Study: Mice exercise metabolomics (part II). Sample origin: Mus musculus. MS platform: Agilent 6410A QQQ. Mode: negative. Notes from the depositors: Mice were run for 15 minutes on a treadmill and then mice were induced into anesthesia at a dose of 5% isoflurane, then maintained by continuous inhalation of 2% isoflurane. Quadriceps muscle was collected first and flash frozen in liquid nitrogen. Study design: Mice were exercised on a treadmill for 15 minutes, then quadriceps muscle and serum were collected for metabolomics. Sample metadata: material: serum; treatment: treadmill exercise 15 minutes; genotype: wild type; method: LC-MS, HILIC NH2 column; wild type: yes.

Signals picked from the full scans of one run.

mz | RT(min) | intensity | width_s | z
1031.979 | 2.45 | 8.7e2 | 33 | 1
487.377 | 2.47 | 1.9e3 | 7 | 1
1033.988 | 2.47 | 1.4e3 | 22 | -
236.179 | 2.47 | 1.3e3 | 7 | -
855.976 | 2.47 | 1.2e3 | 14 | -
271.155 | 2.47 | 1.2e3 | 7 | -
158.126 | 2.47 | 8.5e2 | 18 | -
675.492 | 2.47 | 8.2e2 | 9 | -
629.488 | 2.49 | 1.7e3 | 8 | -
677.518 | 2.49 | 1.2e3 | 6 | -
596.530 | 2.49 | 9.3e2 | 8 | -
826.554 | 2.50 | 3.5e3 | 4 | 1
552.319 | 2.50 | 3.3e3 | 5 | 1
233.154 | 2.50 | 1.7e3 | 5 | -
253.217 | 2.50 | 1.3e3 | 7 | -
227.199 | 2.50 | 1.2e3 | 18 | -
480.311 | 2.52 | 3.7e3 | 5 | 1
800.551 | 2.52 | 3.7e3 | 9 | 1
531.303 | 2.52 | 3.0e3 | 6 | -
880.578 | 2.52 | 2.7e3 | 5 | 1
878.593 | 2.52 | 2.5e3 | 5 | 1
737.534 | 2.52 | 2.4e3 | 4 | -
409.236 | 2.52 | 2.3e3 | 5 | -
832.599 | 2.52 | 2.0e3 | 6 | 1
528.294 | 2.52 | 1.5e3 | 6 | -
644.505 | 2.52 | 1.2e3 | 4 | -
560.328 | 2.52 | 9.6e2 | 5 | -
481.237 | 2.52 | 8.8e2 | 4 | -
863.644 | 2.54 | 3.4e3 | 6 | -
241.082 | 2.55 | 1.2e3 | 4 | -
758.511 | 2.59 | 3.2e3 | 5 | 1
732.498 | 2.59 | 2.7e3 | 7 | 1
807.551 | 2.59 | 1.9e3 | 4 | -
688.493 | 2.60 | 2.8e3 | 7 | 1
846.482 | 2.60 | 1.3e3 | 9 | -
329.247 | 2.60 | 1.2e3 | 8 | -
303.232 | 2.60 | 1.1e3 | 10 | -
756.565 | 2.60 | 1.1e3 | 10 | -
690.508 | 2.62 | 1.8e3 | 7 | 1
672.497 | 2.62 | 1.5e3 | 7 | 1
674.512 | 2.62 | 1.4e3 | 7 | 1
713.510 | 2.62 | 1.1e3 | 8 | -
686.501 | 2.62 | 9.9e2 | 8 | -
231.044 | 2.62 | 9.3e2 | 12 | -
241.084 | 2.64 | 1.2e3 | 7 | -
602.308 | 2.69 | 1.9e3 | 18 | -
112.052 | 2.74 | 3.4e3 | 20 | -
556.324 | 2.74 | 1.3e3 | 18 | 1
263.048 | 2.75 | 1.6e3 | 16 | -
744.955 | 2.75 | 9.0e2 | 15 | -
208.072 | 2.77 | 2.2e3 | 36 | -
235.180 | 2.77 | 1.8e3 | 8 | -
498.929 | 2.77 | 1.0e3 | 5 | -
172.958 | 2.79 | 2.8e3 | 75 | -
810.519 | 2.79 | 8.1e2 | 10 | -
737.589 | 2.82 | 3.3e3 | 11 | 1
733.491 | 2.82 | 9.0e2 | 8 | -
241.215 | 2.82 | 8.9e2 | 32 | -
489.279 | 2.84 | 3.3e3 | 10 | 1
843.540 | 2.84 | 3.0e3 | 15 | 1
701.522 | 2.84 | 3.0e3 | 7 | -
868.549 | 2.84 | 2.2e3 | 6 | 1
709.558 | 2.84 | 1.2e3 | 11 | 1
805.594 | 2.84 | 1.0e3 | 6 | -
861.582 | 2.85 | 1.7e3 | 7 | -
165.075 | 2.85 | 1.2e3 | 22 | -
780.597 | 2.85 | 1.1e3 | 7 | -
815.562 | 2.85 | 9.6e2 | 12 | -
121.035 | 2.87 | 1.3e3 | 21 | -
675.494 | 2.87 | 1.1e3 | 5 | -
199.172 | 2.87 | 1.0e3 | 27 | -
818.547 | 2.89 | 3.3e3 | 8 | -
231.046 | 2.89 | 1.4e3 | 33 | -
644.961 | 2.89 | 1.4e3 | 7 | -
230.988 | 2.89 | 9.8e2 | 12 | -
685.492 | 2.89 | 8.2e2 | 7 | -
177.043 | 2.90 | 1.0e3 | 83 | -
828.609 | 2.90 | 8.7e2 | 10 | -
165.078 | 2.92 | 1.2e3 | 17 | -
235.182 | 2.94 | 2.2e3 | 28 | -
528.305 | 2.94 | 1.6e3 | 8 | -
844.561 | 2.94 | 1.2e3 | 32 | -
594.964 | 2.94 | 1.2e3 | 16 | -
229.049 | 2.95 | 3.4e3 | 42 | -
254.097 | 2.95 | 1.3e3 | 26 | -
223.083 | 2.95 | 1.2e3 | 22 | -
388.822 | 2.95 | 8.4e2 | 54 | -
286.103 | 2.97 | 8.9e2 | 57 | -
327.234 | 2.99 | 3.0e3 | 9 | 1
598.212 | 2.99 | 1.1e3 | 9 | -
1049.565 | 2.99 | 9.0e2 | 6 | 1
855.978 | 2.99 | 8.1e2 | 58 | -
823.555 | 3.00 | 1.8e3 | 17 | 1
538.267 | 3.00 | 1.7e3 | 9 | 1
213.126 | 3.00 | 1.1e3 | 27 | -
876.614 | 3.00 | 1.1e3 | 11 | -
271.083 | 3.00 | 9.9e2 | 8 | -
715.497 | 3.02 | 3.6e3 | 9 | 1
862.609 | 3.02 | 3.1e3 | 9 | 1
801.564 | 3.02 | 1.6e3 | 11 | -
